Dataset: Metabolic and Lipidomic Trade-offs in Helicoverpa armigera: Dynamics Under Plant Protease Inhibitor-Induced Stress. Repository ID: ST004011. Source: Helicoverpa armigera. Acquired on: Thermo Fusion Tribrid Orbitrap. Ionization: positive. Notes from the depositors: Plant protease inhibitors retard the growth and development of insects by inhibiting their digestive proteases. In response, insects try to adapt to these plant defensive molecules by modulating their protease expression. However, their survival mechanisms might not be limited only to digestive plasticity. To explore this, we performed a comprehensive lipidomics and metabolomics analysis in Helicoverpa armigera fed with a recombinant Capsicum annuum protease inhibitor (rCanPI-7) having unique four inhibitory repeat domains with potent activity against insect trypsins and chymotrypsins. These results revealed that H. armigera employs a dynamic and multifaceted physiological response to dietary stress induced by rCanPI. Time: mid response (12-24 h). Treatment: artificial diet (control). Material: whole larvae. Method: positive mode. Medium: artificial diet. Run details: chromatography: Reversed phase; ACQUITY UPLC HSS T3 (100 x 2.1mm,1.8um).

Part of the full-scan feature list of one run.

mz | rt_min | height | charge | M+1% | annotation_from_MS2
562.515 | 11.52 | 4.6e6 | 1 | 40 |
752.554 | 11.52 | 3.7e6 | 1 | 57 |
520.505 | 11.52 | 3.5e6 | 1 | 37 |
728.598 | 11.52 | 1.9e6 | - | - |
560.498 | 11.52 | 1.1e6 | 1 | 44 |
640.620 | 11.52 | 1.0e6 | 1 | 41 |
729.586 | 11.55 | 7.5e7 | 1 | 46 | C41H82N2O6P+
751.567 | 11.55 | 2.8e6 | 1 | 34 |
744.549 | 11.58 | 1.8e8 | 1 | 44 |
759.594 | 11.58 | 2.8e6 | 1 | 59 |
634.536 | 11.60 | 1.1e8 | 1 | 42 |
770.564 | 11.60 | 6.6e6 | 1 | 51 | C43H81NO8P+
608.521 | 11.60 | 5.0e6 | 1 | 40 |
599.499 | 11.60 | 1.3e6 | 1 | 31 |
766.530 | 11.63 | 6.0e6 | 1 | 44 |
617.510 | 11.63 | 3.1e6 | 1 | 39 |
752.598 | 11.63 | 1.6e6 | 1 | 51 |
337.271 | 11.63 | 1.0e6 | - | - |
639.491 | 11.66 | 9.4e6 | 1 | 42 |
655.466 | 11.66 | 1.3e6 | 1 | 41 |
568.563 | 11.69 | 1.5e8 | 1 | 39 | C36H74NO3+
772.580 | 11.69 | 4.5e7 | 1 | 48 | C43H82NO8P [M+H]+
490.422 | 11.69 | 1.0e7 | 1 | 32 | C31H56NO3+
473.396 | 11.69 | 4.2e6 | 1 | 35 | alpha-TOCHOPHERYL ACETATE, C31H52O3 [M+H]+
279.230 | 11.69 | 4.0e6 | 1 | 19 | C18H31O2+
788.613 | 11.69 | 1.4e6 | 1 | 52 |
532.436 | 11.69 | 9.7e5 | 1 | 34 |
798.595 | 11.72 | 3.7e6 | 1 | 48 | C45H85NO8P+
794.561 | 11.72 | 1.9e6 | - | - |
596.521 | 11.72 | 1.5e6 | 1 | 38 | C36H70NO5+
749.613 | 11.75 | 2.1e6 | 1 | 44 |
537.532 | 11.75 | 1.8e6 | 1 | 30 |
719.602 | 11.75 | 1.0e6 | 1 | 47 |
594.578 | 11.78 | 1.1e7 | 1 | 41 | C38H76NO3+
734.564 | 11.78 | 7.1e6 | 1 | 46 |
760.580 | 11.81 | 2.1e8 | 1 | 46 | C42H82NO8P [M+H]+
685.430 | 11.84 | 7.5e6 | 1 | 44 |
707.486 | 11.84 | 3.0e6 | 1 | 45 |
708.507 | 11.84 | 2.8e6 | 1 | 46 |
663.482 | 11.84 | 1.3e6 | - | - |
680.510 | 11.84 | 1.0e6 | - | - |
663.450 | 11.87 | 2.5e8 | 1 | 46 |
680.476 | 11.87 | 1.8e8 | 1 | 45 |
546.521 | 11.87 | 3.2e6 | 1 | 34 | C36H68NO2+
582.541 | 11.87 | 9.8e5 | 1 | 52 |
731.602 | 11.89 | 1.4e8 | 1 | 45 | C41H84N2O6P+
773.613 | 11.89 | 7.0e6 | 1 | 54 |
753.584 | 11.89 | 4.8e6 | 1 | 39 | C41H83N2NaO6P+
761.607 | 11.89 | 1.9e6 | 1 | 65 |
680.441 | 11.89 | 9.7e5 | - | - |
728.555 | 11.95 | 4.7e7 | 1 | 45 | C41H79NO7P+
750.537 | 11.95 | 2.3e6 | 1 | 45 |
761.613 | 11.95 | 1.8e6 | 1 | 69 |
786.552 | 12.01 | 3.3e6 | 1 | 56 |
743.603 | 12.01 | 2.5e6 | 1 | 49 | SM 37:2;O2, C42H83N2O6P [M+H]+
787.554 | 12.01 | 1.5e6 | - | - |
786.538 | 12.01 | 1.3e6 | 1 | 41 |
797.589 | 12.01 | 1.0e6 | 2 | 58 |
812.614 | 12.04 | 2.1e7 | 1 | 49 | C46H87NO8P+
650.534 | 12.04 | 1.2e6 | 1 | 57 | C39H68O6 [M+NH4]+
676.549 | 12.04 | 1.1e6 | 1 | 48 |
786.599 | 12.06 | 6.0e8 | 1 | 47 | C44H85NO8P+
610.539 | 12.06 | 3.7e7 | 1 | 41 |
746.569 | 12.06 | 3.3e7 | 1 | 43 |
730.575 | 12.06 | 2.3e7 | 1 | 38 | C41H81NO7P+
615.495 | 12.06 | 3.3e6 | 1 | 37 |
601.519 | 12.06 | 2.4e6 | 1 | 43 |
619.529 | 12.06 | 2.3e6 | 1 | 32 |
761.620 | 12.06 | 1.5e6 | - | - |
337.273 | 12.06 | 1.4e6 | 1 | 28 |
575.502 | 12.06 | 1.4e6 | 1 | 47 |
339.289 | 12.06 | 1.1e6 | - | - |
768.551 | 12.06 | 1.1e6 | - | - |
313.273 | 12.06 | 1.0e6 | - | - |
636.556 | 12.09 | 9.0e7 | 1 | 43 | DG 36:3, C39H70O5 [M+NH4]+
786.568 | 12.09 | 3.0e6 | - | - |
590.551 | 12.09 | 2.5e6 | - | - |
786.646 | 12.09 | 2.2e6 | 1 | 47 |
584.561 | 12.09 | 1.3e6 | 1 | 55 |
752.557 | 12.09 | 1.0e6 | 1 | 42 |
754.575 | 12.12 | 6.3e6 | 1 | 42 | C43H81NO7P+
641.511 | 12.12 | 6.0e6 | 1 | 44 | C39H70O5 [M+Na]+
780.653 | 12.12 | 1.4e6 | 1 | 50 |
600.520 | 12.12 | 9.9e5 | - | - |
566.551 | 12.18 | 1.1e7 | 1 | 42 |
548.540 | 12.18 | 4.3e6 | 1 | 43 |
640.624 | 12.18 | 1.7e6 | 1 | 36 |
591.554 | 12.18 | 9.8e5 | - | - |
808.582 | 12.21 | 1.4e7 | 1 | 53 |
733.623 | 12.21 | 8.9e6 | 1 | 39 | SM 36:0;O2, C41H85N2O6P [M+H]+
742.575 | 12.24 | 2.5e6 | 1 | 44 | C42H81NO7P+
588.533 | 12.24 | 1.6e6 | 1 | 42 |
775.633 | 12.27 | 8.9e6 | 1 | 48 |
876.571 | 12.27 | 1.7e6 | 1 | 49 |
774.602 | 12.30 | 1.4e7 | 1 | 49 |
624.557 | 12.30 | 1.7e6 | 1 | 35 | DG 35:2, C38H70O5 [M+NH4]+
796.583 | 12.32 | 9.6e5 | - | - |
744.592 | 12.35 | 1.2e6 | 1 | 45 |
745.622 | 12.39 | 1.4e7 | 1 | 48 | SM 37:1;O2, C42H85N2O6P [M+H]+
757.622 | 12.39 | 1.1e7 | 1 | 48 | C43H85N2O6P [M+H]+
565.567 | 12.39 | 2.4e6 | 1 | 37 |
592.530 | 12.39 | 1.4e6 | 1 | 40 |
657.507 | 12.39 | 1.4e6 | 1 | 49 |
788.634 | 12.39 | 1.3e6 | - | - |
652.552 | 12.42 | 1.0e7 | 1 | 43 | C39H74NO6+
591.497 | 12.42 | 5.0e6 | 1 | 41 |
1160.004 | 12.42 | 4.7e6 | - | - |
293.247 | 12.42 | 2.3e6 | 1 | 21 | C19H33O2+
1162.010 | 12.42 | 1.4e6 | - | - |
604.567 | 12.42 | 1.0e6 | 1 | 46 |
678.567 | 12.45 | 2.2e6 | 1 | 45 | C41H72O6 [M+NH4]+
610.577 | 12.45 | 1.9e6 | 1 | 45 | C38H76NO4+
574.556 | 12.45 | 1.7e6 | 1 | 39 | C38H72NO2+
580.567 | 12.45 | 1.3e6 | 1 | 45 |
592.567 | 12.45 | 1.1e6 | 1 | 45 |
596.598 | 12.48 | 1.0e8 | 1 | 42 | C38H78NO3+
586.541 | 12.48 | 4.3e6 | 1 | 37 | DG 32:0, C35H68O5 [M+NH4]+
1186.019 | 12.48 | 4.2e6 | 1 | 77 |
551.504 | 12.48 | 2.9e6 | 1 | 37 | C35H67O4+
688.609 | 12.48 | 1.5e6 | 1 | 43 |
787.627 | 12.48 | 1.5e6 | - | - |
313.274 | 12.48 | 1.1e6 | 1 | 25 |
756.591 | 12.51 | 3.0e7 | 1 | 46 | C43H83NO7P+
612.557 | 12.51 | 2.0e7 | 1 | 40 | DG 34:1, C37H70O5 [M+NH4]+
617.512 | 12.51 | 6.5e6 | 1 | 41 | C37H70NaO5+
732.591 | 12.51 | 3.5e6 | 1 | 45 |
778.573 | 12.51 | 2.2e6 | 1 | 41 |
770.607 | 12.51 | 1.8e6 | 1 | 50 |
339.289 | 12.51 | 1.7e6 | 1 | 22 | C21H39O3+
577.520 | 12.51 | 1.3e6 | 1 | 40 |
638.573 | 12.57 | 4.3e7 | 1 | 41 | DG 36:2, C39H72O5 [M+NH4]+
603.535 | 12.57 | 1.4e6 | 1 | 50 | C39H71O4+
782.667 | 12.57 | 1.1e6 | 1 | 55 |
621.546 | 12.57 | 9.2e5 | 1 | 43 |
622.614 | 12.60 | 2.0e7 | 1 | 43 | C40H80NO3+
800.617 | 12.60 | 1.0e7 | 1 | 48 | C45H86NO8P [M+H]+
643.528 | 12.60 | 9.1e6 | 1 | 40 |
928.761 | 12.60 | 3.7e6 | 1 | 65 |
664.588 | 12.60 | 2.8e6 | 1 | 41 | DG 38:3, C41H74O5 [M+NH4]+
777.649 | 12.60 | 2.1e6 | 1 | 44 |
612.593 | 12.60 | 1.8e6 | 1 | 38 |
659.502 | 12.60 | 9.6e5 | 1 | 45 |
758.607 | 12.63 | 1.7e7 | 1 | 48 |
930.777 | 12.63 | 6.8e6 | 1 | 58 | C57H104NO8+
628.552 | 12.63 | 2.4e6 | 1 | 47 | TG 34:0, C37H70O6 [M+NH4]+
789.646 | 12.63 | 1.6e6 | - | - |
747.639 | 12.63 | 1.5e6 | 1 | 49 | SM 37:0;O2, C42H87N2O6P [M+H]+
935.732 | 12.66 | 4.3e6 | 1 | 63 |
618.583 | 12.66 | 1.7e6 | 1 | 46 |
780.590 | 12.66 | 1.4e6 | 1 | 45 | C43H84NNaO7P+
790.650 | 12.69 | 1.4e6 | - | - |
594.546 | 12.69 | 9.4e5 | 1 | 44 |
762.602 | 12.72 | 9.8e6 | 1 | 47 | PC 34:0, C42H84NO8P [M+H]+
791.626 | 12.72 | 3.2e6 | 1 | 16 |
594.583 | 12.72 | 3.0e6 | 1 | 39 |
933.717 | 12.72 | 9.6e5 | 1 | 62 |
788.617 | 12.81 | 1.3e8 | 1 | 48 | C44H86NO8P [M+H]+
810.599 | 12.81 | 1.0e7 | 1 | 47 | C44H86NNaO8P+
772.623 | 12.81 | 6.2e6 | 1 | 50 | C44H87NO7P+
801.649 | 12.81 | 4.0e6 | 1 | 46 |
878.587 | 12.81 | 1.8e6 | 1 | 41 |
764.608 | 12.81 | 1.3e6 | 1 | 23 |
759.638 | 12.84 | 2.7e7 | 1 | 46 | SM 38:1;O2, C43H87N2O6P [M+H]+
781.621 | 12.84 | 3.0e6 | 1 | 43 | C43H87N2O6P [M+Na]+
654.568 | 12.84 | 1.6e6 | 1 | 36 | C39H72O6 [M+NH4]+
840.649 | 12.90 | 2.3e6 | 1 | 60 |
696.593 | 12.90 | 1.3e6 | 1 | 52 |
638.608 | 12.96 | 9.8e5 | 1 | 51 | C40H80NO4+
814.633 | 13.00 | 2.3e7 | 1 | 50 | C46H88NO8P [M+H]+
614.573 | 13.00 | 1.3e7 | 1 | 40 | DG 34:0, C37H72O5 [M+NH4]+
932.792 | 13.00 | 1.1e7 | 1 | 60 | C57H106NO8+
619.528 | 13.00 | 9.7e6 | 1 | 41 |
640.588 | 13.00 | 8.4e6 | 1 | 44 | DG 36:1, C39H74O5 [M+NH4]+
579.535 | 13.00 | 7.3e6 | 1 | 42 |
937.747 | 13.00 | 6.1e6 | 1 | 61 |
906.777 | 13.00 | 4.8e6 | 1 | 59 | C55H104NO8+
904.761 | 13.00 | 3.6e6 | 1 | 61 | C55H98O8 [M+NH4]+
911.732 | 13.00 | 3.2e6 | 1 | 58 |
645.544 | 13.00 | 2.4e6 | 1 | 47 |
687.515 | 13.00 | 1.2e6 | 1 | 41 |
913.769 | 13.03 | 2.2e6 | - | - |
760.622 | 13.03 | 1.8e6 | 1 | 43 |
909.717 | 13.03 | 1.3e6 | 1 | 75 |
836.615 | 13.03 | 1.1e6 | 1 | 49 |
666.604 | 13.06 | 2.6e6 | 1 | 50 | DG 38:2, C41H76O5 [M+NH4]+
762.658 | 13.10 | 1.2e6 | 1 | 25 |
624.630 | 13.13 | 3.9e7 | 1 | 44 |
656.583 | 13.13 | 2.6e6 | 1 | 43 | TG 36:0, C39H74O6 [M+NH4]+
803.665 | 13.16 | 2.3e6 | 1 | 51 |
910.750 | 13.22 | 5.7e6 | 1 | 56 | C57H100NO7+
915.706 | 13.22 | 2.8e6 | 1 | 62 |
802.633 | 13.22 | 2.1e6 | 1 | 51 | PC 37:1, C45H88NO8P [M+H]+
884.735 | 13.22 | 9.7e5 | 1 | 59 |
647.460 | 13.25 | 2.2e7 | 1 | 46 |
773.654 | 13.25 | 1.6e6 | 1 | 52 | SM 39:1;O2, C44H89N2O6P [M+H]+
913.747 | 13.29 | 1.9e6 | 1 | 68 |
939.762 | 13.32 | 2.3e6 | 1 | 59 |
908.793 | 13.32 | 1.9e6 | 1 | 58 | C55H106NO8+
814.671 | 13.35 | 5.4e6 | 1 | 62 |
934.808 | 13.35 | 3.1e6 | 1 | 60 | C57H108NO8+
